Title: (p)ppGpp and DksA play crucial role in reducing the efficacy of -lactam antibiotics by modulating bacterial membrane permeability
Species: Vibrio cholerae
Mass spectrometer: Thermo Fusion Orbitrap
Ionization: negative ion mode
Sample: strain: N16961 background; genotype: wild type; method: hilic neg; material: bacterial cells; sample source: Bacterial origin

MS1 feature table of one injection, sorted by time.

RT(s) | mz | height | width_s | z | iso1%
391 | 716.632 | 6.4e3 | 11 | - | -
391 | 814.589 | 6.2e3 | 11 | - | -
391 | 638.657 | 5.6e3 | 16 | - | -
393 | 306.835 | 5.1e4 | 28 | - | -
393 | 382.765 | 1.7e4 | 28 | - | -
393 | 376.945 | 1.6e4 | 35 | - | -
393 | 518.698 | 1.1e4 | 18 | - | -
393 | 464.750 | 9.8e3 | 21 | - | -
393 | 526.750 | 7.6e3 | 14 | - | -
393 | 500.727 | 7.5e3 | 25 | - | -
393 | 402.750 | 6.9e3 | 21 | - | -
393 | 466.747 | 6.7e3 | 21 | - | -
393 | 654.631 | 6.5e3 | 11 | - | -
393 | 244.835 | 6.5e3 | 32 | - | -
393 | 294.179 | 6.5e3 | 55 | - | -
393 | 512.878 | 6.1e3 | 20 | - | -
393 | 556.654 | 5.8e3 | 16 | - | -
393 | 246.832 | 5.7e3 | 21 | - | -
393 | 121.039 | 5.5e3 | 50 | - | -
393 | 197.921 | 5.3e3 | 14 | - | -
395 | 290.861 | 2.5e4 | 30 | - | -
395 | 308.833 | 2.3e4 | 28 | - | -
395 | 380.768 | 2.0e4 | 28 | - | -
395 | 388.838 | 1.6e4 | 35 | - | -
395 | 94.925 | 1.6e4 | 32 | - | -
395 | 130.957 | 1.2e4 | 21 | - | -
395 | 366.791 | 1.1e4 | 28 | - | -
395 | 284.788 | 1.1e4 | 27 | - | -
395 | 420.721 | 1.0e4 | 28 | - | -
395 | 516.701 | 9.4e3 | 23 | - | -
395 | 112.896 | 9.4e3 | 34 | - | -
395 | 418.724 | 8.8e3 | 27 | - | -
395 | 248.973 | 7.9e3 | 62 | - | -
395 | 502.724 | 6.4e3 | 28 | - | -
395 | 372.864 | 6.3e3 | 32 | - | -
395 | 130.041 | 6.3e3 | 11 | - | -
395 | 456.698 | 6.2e3 | 21 | - | -
395 | 119.025 | 5.9e3 | 44 | - | -
395 | 137.892 | 5.6e3 | 37 | - | -
395 | 554.656 | 5.3e3 | 14 | - | -
395 | 390.797 | 5.1e3 | 21 | - | -
397 | 274.177 | 4.6e4 | 9 | - | -
397 | 404.812 | 3.0e4 | 28 | - | -
397 | 154.928 | 2.2e4 | 34 | - | -
397 | 214.156 | 1.9e4 | 7 | - | -
397 | 344.791 | 1.5e4 | 41 | - | -
397 | 282.791 | 1.3e4 | 25 | - | -
397 | 390.836 | 9.9e3 | 34 | - | -
397 | 292.859 | 9.7e3 | 27 | - | -
397 | 194.906 | 9.0e3 | 28 | - | -
397 | 266.817 | 8.2e3 | 30 | - | -
397 | 276.950 | 7.9e3 | 43 | - | -
397 | 542.743 | 7.2e3 | 37 | - | -
397 | 260.162 | 6.5e3 | 9 | - | -
397 | 119.947 | 6.3e3 | 30 | - | -
397 | 215.033 | 6.1e3 | 9 | - | -
397 | 80.917 | 5.8e3 | 28 | - | -
397 | 320.765 | 5.7e3 | 18 | - | -
397 | 132.954 | 5.6e3 | 16 | - | -
397 | 78.919 | 5.5e3 | 34 | - | -
397 | 252.905 | 5.4e3 | 25 | - | -
397 | 384.763 | 5.1e3 | 27 | - | -
397 | 368.854 | 5.0e3 | 23 | - | -
398 | 116.928 | 3.2e4 | 37 | - | -
398 | 406.810 | 1.5e4 | 30 | - | -
398 | 366.856 | 1.2e4 | 27 | - | -
398 | 118.918 | 1.1e4 | 43 | - | -
398 | 462.771 | 8.9e3 | 25 | - | -
398 | 180.840 | 8.7e3 | 9 | - | -
398 | 480.742 | 8.1e3 | 30 | - | -
398 | 538.683 | 6.9e3 | 23 | - | -
398 | 159.102 | 6.3e3 | 62 | - | -
398 | 600.702 | 5.5e3 | 16 | - | -
398 | 155.046 | 5.3e3 | 34 | - | -
398 | 127.015 | 5.0e3 | 37 | - | -
398 | 127.076 | 4.9e3 | 34 | - | -
400 | 258.039 | 2.3e4 | 12 | - | -
400 | 185.118 | 1.3e4 | 73 | - | -
400 | 123.009 | 5.5e3 | 51 | - | -
400 | 218.006 | 5.2e3 | 43 | - | -
402 | 601.139 | 4.8e4 | 7 | 1 | 18
402 | 341.109 | 3.6e4 | 9 | - | -
402 | 161.045 | 3.2e4 | 9 | - | -
402 | 549.168 | 3.0e4 | 7 | - | -
402 | 661.160 | 2.6e4 | 9 | - | -
402 | 136.892 | 2.1e4 | 55 | - | -
402 | 699.116 | 1.6e4 | 7 | - | -
402 | 637.116 | 1.3e4 | 7 | - | -
402 | 199.134 | 8.6e3 | 74 | - | -
402 | 187.098 | 8.4e3 | 53 | - | -
402 | 274.141 | 7.0e3 | 11 | - | -
402 | 540.680 | 6.4e3 | 16 | - | -
402 | 123.028 | 5.1e3 | 23 | - | -
404 | 628.154 | 1.8e4 | 11 | - | -
404 | 328.817 | 9.3e3 | 34 | - | -
404 | 373.209 | 8.9e3 | 7 | - | -
404 | 478.745 | 8.0e3 | 34 | - | -
404 | 584.792 | 7.5e3 | 28 | - | -
404 | 239.017 | 7.3e3 | 11 | - | -
404 | 440.724 | 5.9e3 | 27 | - | -
